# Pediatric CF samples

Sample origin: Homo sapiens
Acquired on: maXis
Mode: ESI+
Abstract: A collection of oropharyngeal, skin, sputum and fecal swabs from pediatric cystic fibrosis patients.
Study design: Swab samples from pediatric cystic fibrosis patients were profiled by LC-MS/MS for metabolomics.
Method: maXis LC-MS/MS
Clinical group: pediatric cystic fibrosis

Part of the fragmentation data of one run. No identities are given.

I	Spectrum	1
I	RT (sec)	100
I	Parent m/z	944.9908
     peak_mz    Rel. Int.
    183.0980          301
    291.0800          426
    321.1359          507
    337.1105          608
    738.8943          320
    740.5820          306
    750.1848          273
    944.9950         1000

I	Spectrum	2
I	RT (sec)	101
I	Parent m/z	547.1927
     peak_mz    Rel. Int.
    233.0753          119
    337.1020         1000
    338.1111          129
    339.1053           50
    354.3459           45
    361.9624           54
    407.0505           60
    412.2777           60
    416.8312           73
    432.8432           59

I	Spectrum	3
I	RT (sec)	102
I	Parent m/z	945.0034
     peak_mz    Rel. Int.
    184.0950          207
    233.0747          184
    263.0151          221
    337.1053          427
    338.1085          201
    570.8135          229
    700.9127          187
    752.3393          209
    803.8646          215
    945.0104         1000

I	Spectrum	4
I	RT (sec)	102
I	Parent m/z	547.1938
     peak_mz    Rel. Int.
    149.0550           66
    233.0800          120
    304.9655           59
    337.1024         1000
    338.1046          170
    339.1041           49
    359.0020           47
    420.9227           71
    441.0092           54
    488.0041           57

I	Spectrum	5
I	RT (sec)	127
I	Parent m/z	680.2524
     peak_mz    Rel. Int.
    183.0942           54
    337.1026          921
    338.1089          188
    339.1063           58
    365.1339         1000
    366.1436          169
    367.1529           58
    447.2460           61
    476.9266           59
    601.7928           58

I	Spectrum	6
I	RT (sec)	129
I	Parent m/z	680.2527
     peak_mz    Rel. Int.
    183.1041           43
    337.1042          307
    338.1068          159
    365.1326         1000
    366.1374          259
    638.0660           52

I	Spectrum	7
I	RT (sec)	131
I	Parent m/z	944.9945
     peak_mz    Rel. Int.
    183.0940          600
    227.0850          459
    233.0771          824
    261.1117          400
    262.1209          477
    337.0979         1000
    489.9988          447
    750.5801          388
    790.0077          441
    792.2640          435

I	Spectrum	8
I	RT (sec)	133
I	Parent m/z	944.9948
     peak_mz    Rel. Int.
    337.0667          336
    337.1053          902
    449.9033          316
    550.3013          297
    603.1141          293
    658.8362          336
    668.7886          285
    818.0313          309
    940.9572          438
    944.9999         1000

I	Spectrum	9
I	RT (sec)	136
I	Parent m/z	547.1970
     peak_mz    Rel. Int.
    214.9963           95
    231.0971           75
    233.0807           74
    277.1123           94
    337.1004         1000
    338.1131          200
    339.1080          124
    406.9566           76
    427.1464           79
    446.8911           80

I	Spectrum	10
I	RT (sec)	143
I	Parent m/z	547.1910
     peak_mz    Rel. Int.
    143.1051           71
    189.0283           74
    233.0765          201
    296.8968           70
    335.1424           85
    337.1012         1000
    338.1119          164
    362.9074           78
    368.9901           71
    389.0319           82

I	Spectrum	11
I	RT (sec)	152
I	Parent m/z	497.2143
     peak_mz    Rel. Int.
    149.0604          112
    153.0576           53
    183.0925           59
    186.9920           52
    240.9802           45
    261.1083           77
    337.1041         1000
    338.1088          262
    440.3350           79
    451.9978           47

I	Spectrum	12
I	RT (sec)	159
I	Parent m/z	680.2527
     peak_mz    Rel. Int.
    337.1032          810
    338.1060          173
    365.1354         1000
    366.1378          315
    367.1363           67
    369.1185           49
    498.8120           43

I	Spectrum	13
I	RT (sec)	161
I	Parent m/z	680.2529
     peak_mz    Rel. Int.
    337.1017          464
    338.1047          124
    365.1345         1000
    366.1350          179

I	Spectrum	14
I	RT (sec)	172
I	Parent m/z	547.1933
     peak_mz    Rel. Int.
    233.0772          126
    337.1029         1000
    338.1048          125
    365.1307           52

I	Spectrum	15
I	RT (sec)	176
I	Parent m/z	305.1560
     peak_mz    Rel. Int.
    100.9669           81
    105.0700          135
    116.9853           80
    135.0254           84
    148.0438           76
    169.0119           81
    197.9548           82
    203.0525           90
    233.0608          157
    305.1555         1000

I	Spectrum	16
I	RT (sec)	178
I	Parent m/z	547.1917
     peak_mz    Rel. Int.
    192.9300           44
    233.0777          200
    261.1152           47
    337.1034         1000
    338.1096          260
    365.1289           64

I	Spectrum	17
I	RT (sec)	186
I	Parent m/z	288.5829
     peak_mz    Rel. Int.
    119.0467          152
    123.0427          393
    139.0375         1000
    147.0420          160
    153.0511          106
    161.0603          313
    165.0667          132
    169.0459          108
    181.0497          101
    201.0422           97

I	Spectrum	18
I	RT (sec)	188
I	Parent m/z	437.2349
     peak_mz    Rel. Int.
    227.0514           79
    243.1024           94
    246.0494           63
    251.1217          116
    252.1237           68
    267.1609           71
    283.0880          103
    286.0746           66
    391.1926           91
    437.2338         1000

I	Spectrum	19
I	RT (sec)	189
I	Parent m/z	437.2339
     peak_mz    Rel. Int.
    133.0631           63
    181.0496          110
    251.1223          158
    260.0064           75
    275.9984           72
    276.0692           71
    282.9915           63
    313.0713           64
    435.2174          121
    437.2360         1000

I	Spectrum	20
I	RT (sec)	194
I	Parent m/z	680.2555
     peak_mz    Rel. Int.
    337.1031          552
    338.1053           96
    365.1332         1000
    366.1378          255
    367.1440           48

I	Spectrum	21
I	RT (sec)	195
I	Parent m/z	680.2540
     peak_mz    Rel. Int.
    337.1024          523
    338.1064          116
    365.1333         1000
    366.1353          223

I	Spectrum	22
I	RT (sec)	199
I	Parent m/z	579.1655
     peak_mz    Rel. Int.
    207.0953          186
    233.0819           86
    265.1458          145
    267.1192          102
    267.1568          366
    337.1051         1000
    338.1026          301
    365.1389          407
    576.2009           81
    579.1667          474

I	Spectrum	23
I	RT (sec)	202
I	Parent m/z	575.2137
     peak_mz    Rel. Int.
    152.0746          112
    181.0472          186
    208.0776          114
    233.0775          128
    261.1063          327
    337.1059          933
    365.1348         1000
    366.1490          219
    396.0582          117
    575.2083          155

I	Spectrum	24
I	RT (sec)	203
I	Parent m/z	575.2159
     peak_mz    Rel. Int.
    149.0633          134
    181.0484          148
    265.1366          145
    337.1062         1000
    338.1056          142
    365.0848          144
    365.1351          801
    366.1378          291
    497.1682          123
    575.2086          480

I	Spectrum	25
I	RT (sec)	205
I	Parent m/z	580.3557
     peak_mz    Rel. Int.
    167.0688           90
    207.0987          152
    265.1405          110
    267.1568          488
    268.1417           92
    321.1284           89
    337.1033         1000
    338.1037          238
    365.1322          103
    387.1405          117

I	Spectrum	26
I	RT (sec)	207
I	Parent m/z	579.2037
     peak_mz    Rel. Int.
    167.0696          653
    181.0499          155
    207.1022          126
    233.0793          150
    249.1134          244
    265.1429          271
    267.1563          376
    337.1034         1000
    338.1136          249
    387.1396          193

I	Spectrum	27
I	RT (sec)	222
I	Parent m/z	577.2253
     peak_mz    Rel. Int.
    233.0783          144
    261.1102          312
    263.1217          181
    265.1417          226
    267.1550         1000
    337.1019          845
    365.1328          722
    366.1354          279
    431.1697          121
    577.2189          960

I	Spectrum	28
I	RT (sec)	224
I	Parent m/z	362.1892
     peak_mz    Rel. Int.
    105.0330          669
    106.0358          123
    163.0481           81
    163.0754         1000
    165.0867           72
    181.0475          340
    197.0166           88
    205.0736           77
    233.0321           85
    328.0573           74

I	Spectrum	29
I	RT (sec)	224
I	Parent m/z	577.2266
     peak_mz    Rel. Int.
    234.0821          145
    261.1125          200
    263.1238          144
    265.1387          383
    267.1518          185
    337.1020         1000
    338.1045          209
    365.1346          996
    445.1823          125
    577.2233          893

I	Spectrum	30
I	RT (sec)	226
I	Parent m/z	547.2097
     peak_mz    Rel. Int.
    233.0786          220
    234.0831           55
    281.1085           52
    307.1007           55
    307.1472           63
    337.1041         1000
    338.1069          168
    343.1560           55
    545.2311           51
    547.2106          925

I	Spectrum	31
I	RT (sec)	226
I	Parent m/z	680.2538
     peak_mz    Rel. Int.
    337.1030          517
    338.1056           78
    365.1354         1000
    366.1398          209

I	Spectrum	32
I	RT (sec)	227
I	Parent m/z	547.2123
     peak_mz    Rel. Int.
    181.0504           57
    222.0779           51
    233.0817          120
    234.0787           62
    241.0697           51
    337.1024         1000
    338.1075           61
    372.1466           53
    461.1466           59
    547.2128          386

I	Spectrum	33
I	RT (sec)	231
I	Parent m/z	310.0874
     peak_mz    Rel. Int.
    105.0329          663
    149.0637          478
    167.0503          686
    167.0720          793
    181.0429          528
    197.0063          733
    215.0215         1000
    251.1277          682
    270.0364          562
    275.0596          505

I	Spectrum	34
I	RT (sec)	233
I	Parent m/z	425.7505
     peak_mz    Rel. Int.
     89.0598          278
    133.0871          643
    167.0702         1000
    168.0725          473
    175.0728          250
    193.0875          523
    209.0803          214
    218.1026          230
    235.1363          187
    424.2357          264

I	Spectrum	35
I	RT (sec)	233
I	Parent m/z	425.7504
     peak_mz    Rel. Int.
    133.0825          372
    167.0684         1000
    168.0708          331
    177.1141          219
    181.0843          161
    182.0944          133
    193.0804          158
    232.0684          129
    355.1526          138
    399.1064          139

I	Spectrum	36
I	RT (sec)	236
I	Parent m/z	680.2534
     peak_mz    Rel. Int.
    337.1028          450
    338.1060           61
    365.1332         1000
    365.1945           74
    366.1350          202
    367.1389           44

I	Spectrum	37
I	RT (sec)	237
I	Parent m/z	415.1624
     peak_mz    Rel. Int.
     95.0515           53
    209.0471          208
    227.0576          542
    228.0598           58
    229.0904           92
    245.0685         1000
    246.0694          125
    247.1026           65
    263.0797          692
    281.0923           74

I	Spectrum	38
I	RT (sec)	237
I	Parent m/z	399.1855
     peak_mz    Rel. Int.
    191.0767          142
    193.0693          126
    211.0879          534
    229.0903         1000
    230.0915          162
    247.1012          644
    248.1023          152
    249.0962           99
    381.1782          126
    399.1875          100

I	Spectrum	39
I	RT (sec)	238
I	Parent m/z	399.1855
     peak_mz    Rel. Int.
    193.0769          126
    211.0828          500
    229.0906         1000
    230.0945          203
    231.0904          118
    245.0677          145
    247.1021          668
    249.0955          105
    381.1746          184
    399.1834          108

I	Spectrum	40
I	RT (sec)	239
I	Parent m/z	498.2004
     peak_mz    Rel. Int.
    107.0491         1000
    108.0505          148
    133.0637          379
    147.0788          171
    161.0938          233
    187.1092          393
    259.0878          204
    268.0940          551
    281.1506          617
    282.1533          166

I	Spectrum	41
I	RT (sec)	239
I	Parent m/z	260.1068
     peak_mz    Rel. Int.
    107.0494         1000
    143.0177          267
    144.0256          118
    161.0298          597
    179.0362          121
    189.0415          144
    201.0397          163
    219.0558          110
    227.0595          275
    251.0736          137

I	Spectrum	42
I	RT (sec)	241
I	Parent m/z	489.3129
     peak_mz    Rel. Int.
    131.0691          198
    133.0866         1000
    144.0792          216
    177.1077          234
    188.1000          157
    221.1388          186
    233.0800          328
    249.1059          146
    279.1584          218
    283.1818          231

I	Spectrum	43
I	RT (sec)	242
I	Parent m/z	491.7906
     peak_mz    Rel. Int.
    107.0482          421
    181.0470          650
    233.0776         1000
    279.0663          504
    281.1715          359
    283.1522          313
    285.0611          534
    297.1470          448
    303.0270          279
    388.1067          893

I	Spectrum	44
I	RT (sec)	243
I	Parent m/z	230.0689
     peak_mz    Rel. Int.
    105.0329         1000
    106.0376          122
    149.0599          593
    150.0630          105
    160.9899          168
    178.9998          155
    197.0104          222
    202.0152           64
    215.0214          521

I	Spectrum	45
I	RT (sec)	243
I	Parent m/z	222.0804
     peak_mz    Rel. Int.
    105.0331          669
    149.0591          209
    163.0227          152
    165.0607           93
    181.0343          306
    183.0331          117
    199.0436         1000
    200.0461          245
    201.0445          273
    207.0482          100

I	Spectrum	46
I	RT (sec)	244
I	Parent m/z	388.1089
     peak_mz    Rel. Int.
    105.0317          451
    149.0596          696
    181.0489          944
    215.0223          625
    249.0437          339
    267.0511          815
    268.0553          234
    282.0801         1000
    285.0619          583
    286.0693          314

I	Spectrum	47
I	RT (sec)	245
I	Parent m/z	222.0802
     peak_mz    Rel. Int.
    105.0334          887
    149.0582          107
    163.0234           85
    165.0613          144
    173.0197           83
    181.0323          317
    182.0371           91
    199.0441         1000
    200.0456          225
    201.0449          284

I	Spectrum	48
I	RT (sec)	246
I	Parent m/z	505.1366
     peak_mz    Rel. Int.
    179.0003          186
    197.0110          293
    215.0213          815
    233.0770          142
    249.0412          211
    267.0524          661
    285.0619         1000
    295.0471          577
    295.1494          191
    313.0599          382

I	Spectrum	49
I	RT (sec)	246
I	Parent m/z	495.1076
     peak_mz    Rel. Int.
    151.0390          425
    160.9892          222
    179.0015          246
    181.0495          292
    197.0115          346
    215.0227          687
    249.0422          263
    267.0531          670
    285.0638         1000
    303.0292          318

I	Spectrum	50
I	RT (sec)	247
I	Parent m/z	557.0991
     peak_mz    Rel. Int.
    133.0839          106
    233.0736           88
    249.0432          146
    267.0552          382
    285.0638          385
    347.0079          568
    349.1958           83
    365.0244         1000
    366.0311          163
    367.0211          103

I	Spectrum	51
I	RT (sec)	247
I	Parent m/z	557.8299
     peak_mz    Rel. Int.
    133.0840          211
    144.0779          142
    177.1126          117
    233.0772          147
    276.1519          133
    283.1728          114
    337.1049           88
    347.0099          310
    365.0206         1000
    367.0214          103

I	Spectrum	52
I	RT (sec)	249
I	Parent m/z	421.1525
     peak_mz    Rel. Int.
    105.0342          275
    149.0598         1000
    199.0466          140
    211.0613          185
    215.0203          134
    229.0773          362
    230.0808           92
    247.0851          234
    253.1034           98
    267.0547           93

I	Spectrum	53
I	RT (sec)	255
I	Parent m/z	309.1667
     peak_mz    Rel. Int.
    155.0382          194
    165.0054           48
    173.0492          148
    191.0590          319
    192.0654           75
    209.0684         1000
    210.0721           47
    227.0839           55
    309.1656           61

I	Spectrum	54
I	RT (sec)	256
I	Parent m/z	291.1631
     peak_mz    Rel. Int.
    105.0354           56
    175.0803          168
    191.0584           65
    193.0914         1000
    194.0940          134
    195.0875          184
    209.0684          335
    231.1075           91
    255.1437           68
    273.1568          106

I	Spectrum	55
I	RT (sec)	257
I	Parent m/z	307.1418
     peak_mz    Rel. Int.
    155.0375          218
    173.0474          116
    191.0584          479
    209.0684         1000
    210.0693           75
    227.0803           69

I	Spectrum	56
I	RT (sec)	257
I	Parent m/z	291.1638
     peak_mz    Rel. Int.
    157.0706           81
    158.0697           48
    175.0806          266
    193.0909         1000
    194.0919          231
    195.0881          134
    209.0677          317
    231.1014           68
    232.1095           55
    273.1509          142

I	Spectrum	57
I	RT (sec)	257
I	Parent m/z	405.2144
     peak_mz    Rel. Int.
    155.0372          138
    173.0471          171
    191.0577          261
    192.0609           54
    209.0682         1000
    210.0724          101
    227.0767          140
    235.0889           41

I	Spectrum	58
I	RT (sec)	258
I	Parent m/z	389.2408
     peak_mz    Rel. Int.
    157.0714          109
    175.0794          277
    193.0916         1000
    195.0916          190
    209.0660          372
    255.1374          144
    273.1548          288
    274.1526          107
    275.1520          158
    291.1649          227

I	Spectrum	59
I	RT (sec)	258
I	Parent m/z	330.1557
     peak_mz    Rel. Int.
     77.0393           57
    105.0339          493
    105.0708           58
    149.0588         1000
    173.0459           69
    191.0558           79
    209.0668          196
    211.0713           72
    227.0763           92
    234.1188           67

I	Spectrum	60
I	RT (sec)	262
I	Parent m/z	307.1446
     peak_mz    Rel. Int.
    137.0548          118
    142.9977           85
    184.0223          100
    187.0348           98
    191.0596          236
    198.0686           81
    207.1304           88
    209.0668         1000
    222.1005          117
    305.1620          114

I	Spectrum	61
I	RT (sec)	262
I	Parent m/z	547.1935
     peak_mz    Rel. Int.
    233.0782          120
    335.1840           40
    337.1037         1000
    338.1073          180

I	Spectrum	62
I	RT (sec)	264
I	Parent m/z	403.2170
     peak_mz    Rel. Int.
    109.1000          192
    169.1064          168
    187.1144          143
    199.0438          161
    205.1273         1000
    229.0739          157
    231.1056          541
    232.1065          178
    247.0850          202
    249.1176          170

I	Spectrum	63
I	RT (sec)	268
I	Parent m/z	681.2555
     peak_mz    Rel. Int.
    337.1030          553
    338.1083          121
    365.1344         1000
    366.1377          357
    681.2585          132

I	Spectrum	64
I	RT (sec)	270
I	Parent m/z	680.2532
     peak_mz    Rel. Int.
    335.1833           70
    337.1016          434
    338.1085          118
    365.1337         1000
    366.1406          157

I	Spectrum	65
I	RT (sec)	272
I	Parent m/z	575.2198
     peak_mz    Rel. Int.
    105.0316           54
    191.0760           59
    251.1602           54
    261.1058          194
    263.1600           73
    335.1842           95
    337.1033          569
    365.1375         1000
    366.1384          269
    420.1541           44

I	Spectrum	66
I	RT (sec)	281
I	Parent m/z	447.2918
     peak_mz    Rel. Int.
    123.0413           96
    156.0946           64
    167.1055           74
    190.0392           67
    233.0756          112
    279.1209           74
    305.1414           63
    362.1544           62
    409.0741           78
    447.2965         1000

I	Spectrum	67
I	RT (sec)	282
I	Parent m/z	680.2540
     peak_mz    Rel. Int.
    337.1041          419
    338.1027           70
    365.1338         1000
    366.1349          168
    367.1413           42

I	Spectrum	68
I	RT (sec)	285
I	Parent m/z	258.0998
     peak_mz    Rel. Int.
    105.0337         1000
    106.0364          114
    160.9873           55
    163.0752          335
    197.0093           46
    215.0233          101
    233.0298           62

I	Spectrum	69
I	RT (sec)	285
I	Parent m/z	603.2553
     peak_mz    Rel. Int.
    261.1079          179
    365.1344         1000
    366.1381          179

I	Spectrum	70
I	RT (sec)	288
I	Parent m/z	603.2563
     peak_mz    Rel. Int.
    261.1090          380
    262.1110           43
    365.1337         1000
    366.1371          261
    387.1416           49

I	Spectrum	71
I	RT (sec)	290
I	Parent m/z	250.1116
     peak_mz    Rel. Int.
    105.0328          813
    135.0501          186
    163.0252          204
    163.0726          170
    181.0356          366
    199.0445         1000
    200.0467          316
    221.0649          238
    239.0751          598
    241.0726          153

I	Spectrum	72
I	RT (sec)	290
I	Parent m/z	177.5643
     peak_mz    Rel. Int.
    105.0338         1000
    106.0396           46
    112.9895          149
    115.0057           65
    117.0537           42
    119.0803           43
    122.0811           42
    130.9990          116
    133.0160          198
    154.0267           55

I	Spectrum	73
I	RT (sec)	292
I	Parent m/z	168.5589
     peak_mz    Rel. Int.
     77.0375           62
     78.0405           74
    105.0336         1000
    112.9904          158
    119.8935           84
    123.0794           65
    133.0176          103
    141.0395           80
    149.0162           67
    165.0012           79

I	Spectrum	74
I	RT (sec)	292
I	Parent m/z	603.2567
     peak_mz    Rel. Int.
    261.1093          280
    365.1339         1000
    366.1392          219
    367.1412           57

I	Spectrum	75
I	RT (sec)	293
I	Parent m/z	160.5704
     peak_mz    Rel. Int.
     77.0366          177
     79.0530           76
     98.9725           89
     99.0246           59
    105.0347         1000
    105.0698           67
    106.9810           76
    116.0113           80
    120.9755           76
    135.0317          133

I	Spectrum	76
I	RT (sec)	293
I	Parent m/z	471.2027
     peak_mz    Rel. Int.
    233.0773          203
    261.1085         1000
    262.1115          205

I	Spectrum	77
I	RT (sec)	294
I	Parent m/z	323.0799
     peak_mz    Rel. Int.
    105.0326          140
    147.9836          107
    160.9907          128
    165.9917           82
    179.0004          270
    197.0104          436
    202.0118          111
    202.1034           78
    215.0243         1000
    216.0228           85

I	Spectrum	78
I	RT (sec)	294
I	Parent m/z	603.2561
     peak_mz    Rel. Int.
    261.1081          266
    365.1350         1000
    366.1395          192
    367.1386           44

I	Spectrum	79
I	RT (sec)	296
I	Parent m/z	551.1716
     peak_mz    Rel. Int.
    160.9905          206
    197.0118          228
    215.0213          727
    261.1078          219
    277.0761          193
    295.0837         1000
    313.0503          231
    313.0961          987
    331.0594          705
    333.0555          192

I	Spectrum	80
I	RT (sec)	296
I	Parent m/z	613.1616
     peak_mz    Rel. Int.
    253.0065           81
    261.1078          160
    271.0137          104
    295.0812           78
    313.0948          101
    375.0405          423
    375.1709           72
    393.0501         1000
    394.0568          209
    395.0516           91

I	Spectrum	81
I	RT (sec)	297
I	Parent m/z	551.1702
     peak_mz    Rel. Int.
    160.9911          172
    163.0721          253
    197.0110          251
    215.0217         1000
    261.1066          484
    277.0780          218
    295.0842          632
    313.0965          563
    331.0596          511
    338.1113          203

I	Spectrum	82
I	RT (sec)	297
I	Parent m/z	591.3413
     peak_mz    Rel. Int.
    261.1085          841
    262.1102          100
    271.1360           97
    335.2050          133
    336.2068           68
    351.1794           70
    353.2257         1000
    354.2276          259
    371.2260          198
    372.2314           76

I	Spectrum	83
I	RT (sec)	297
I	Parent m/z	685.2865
     peak_mz    Rel. Int.
    295.0891           78
    353.2269         1000
    354.2315          353
    355.2222           69
    369.1997           68
    371.2257          188
    447.1688          161
    448.1701           63
    465.1776          155
    466.1840           68

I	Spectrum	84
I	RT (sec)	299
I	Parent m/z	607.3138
     peak_mz    Rel. Int.
    261.1080          419
    267.1620          141
    287.1174          138
    293.1344          120
    365.1305          524
    366.1342          654
    367.1372          193
    369.1932          792
    387.2033         1000
    388.2059          132

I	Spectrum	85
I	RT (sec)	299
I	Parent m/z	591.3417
     peak_mz    Rel. Int.
    261.1077          866
    262.1162          120
    271.1384           61
    277.1391           55
    335.2052           71
    351.2192           59
    353.2262         1000
    354.2332          162
    365.1290           59
    371.2274          129

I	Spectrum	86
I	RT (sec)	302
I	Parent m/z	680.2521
     peak_mz    Rel. Int.
    337.1027          494
    338.1065           85
    353.2212           43
    365.1350         1000
    366.1384          231
    367.1389           43
    443.2010           45

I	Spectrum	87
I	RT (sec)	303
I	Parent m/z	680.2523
     peak_mz    Rel. Int.
    337.1027          363
    338.1031           98
    365.1357         1000
    366.1382          232

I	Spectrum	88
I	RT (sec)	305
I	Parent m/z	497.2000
     peak_mz    Rel. Int.
    157.0986           78
    240.0967           81
    255.1220           72
    259.0947          193
    261.1090         1000
    262.1083          193
    317.1353           75
    377.1589          159
    437.1720          120
    438.1753          109

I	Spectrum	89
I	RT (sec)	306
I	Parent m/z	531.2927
     peak_mz    Rel. Int.
    123.0407          122
    249.1498          108
    261.1094         1000
    262.1082          133
    291.1168          123
    293.1721          308
    295.1548          115
    297.9316           89
    347.1797           97
    529.3298           93

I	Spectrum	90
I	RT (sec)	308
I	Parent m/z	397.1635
     peak_mz    Rel. Int.
    107.0863          102
    147.0418          117
    151.0374           89
    163.0396           84
    175.0386         1000
    176.0404          123
    179.0041           81
    215.0220           78
    217.0478           78
    245.1173          304

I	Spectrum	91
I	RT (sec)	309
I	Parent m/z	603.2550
     peak_mz    Rel. Int.
    259.0943          187
    261.1087          259
    337.1070           47
    365.1364         1000
    366.1394          225
    367.1360           70

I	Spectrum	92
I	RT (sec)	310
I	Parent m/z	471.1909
     peak_mz    Rel. Int.
    227.0636          163
    233.0788          470
    245.0647          162
    259.0891          239
    261.1078         1000
    262.1116          310
    263.0793          241
    269.1197           87
    301.0979          172
    471.1923          128

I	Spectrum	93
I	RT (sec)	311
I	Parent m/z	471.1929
     peak_mz    Rel. Int.
    233.0808          318
    245.0747          225
    260.0959           85
    261.1086         1000
    262.1138          282
    263.0797          147
    264.9566           91
    279.1561           75
    301.0861           81
    389.2580           71

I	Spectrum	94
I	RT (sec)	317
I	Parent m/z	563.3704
     peak_mz    Rel. Int.
    162.1042           30
    167.1120           38
    289.1082           33
    325.1924           38
    329.2339           30
    337.1023          156
    363.2004           30
    507.4966           30
    561.3422           63
    563.3744         1000

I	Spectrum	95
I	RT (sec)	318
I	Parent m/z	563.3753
     peak_mz    Rel. Int.
    233.0868           44
    261.1114           47
    266.0797           43
    272.0201           45
    337.0992          247
    365.1332           72
    367.1350           57
    455.9494           51
    561.3318          164
    563.3708         1000

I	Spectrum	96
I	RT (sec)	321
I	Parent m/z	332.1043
     peak_mz    Rel. Int.
     96.9976           51
    105.0335          670
    106.0378          117
    149.0587         1000
    150.0632           81
    179.0006           66
    215.0226           62
    223.0796           45
    279.2188           49

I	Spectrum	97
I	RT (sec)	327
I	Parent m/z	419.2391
     peak_mz    Rel. Int.
    107.0870          110
    162.1350           85
    179.0786           82
    197.0413          101
    197.0900           89
    227.1239          258
    261.1198          158
    399.0807           99
    417.2729           92
    419.2426         1000

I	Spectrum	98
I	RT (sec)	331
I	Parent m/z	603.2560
     peak_mz    Rel. Int.
    143.1070           72
    197.1575           75
    261.1074          188
    263.1241           81
    277.1818           58
    337.1019          224
    353.1000           91
    365.1361         1000
    365.2260           54
    366.1375          252

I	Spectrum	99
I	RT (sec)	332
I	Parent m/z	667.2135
     peak_mz    Rel. Int.
    337.1027          489
    338.1053          107
    353.0984         1000
    354.1010          178
    355.1003           46
    609.2474           40

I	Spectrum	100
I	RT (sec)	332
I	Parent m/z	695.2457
     peak_mz    Rel. Int.
    337.1097           93
    353.0993         1000
    354.0999          128
    365.1347          784
    366.1387          182
    367.1440           41
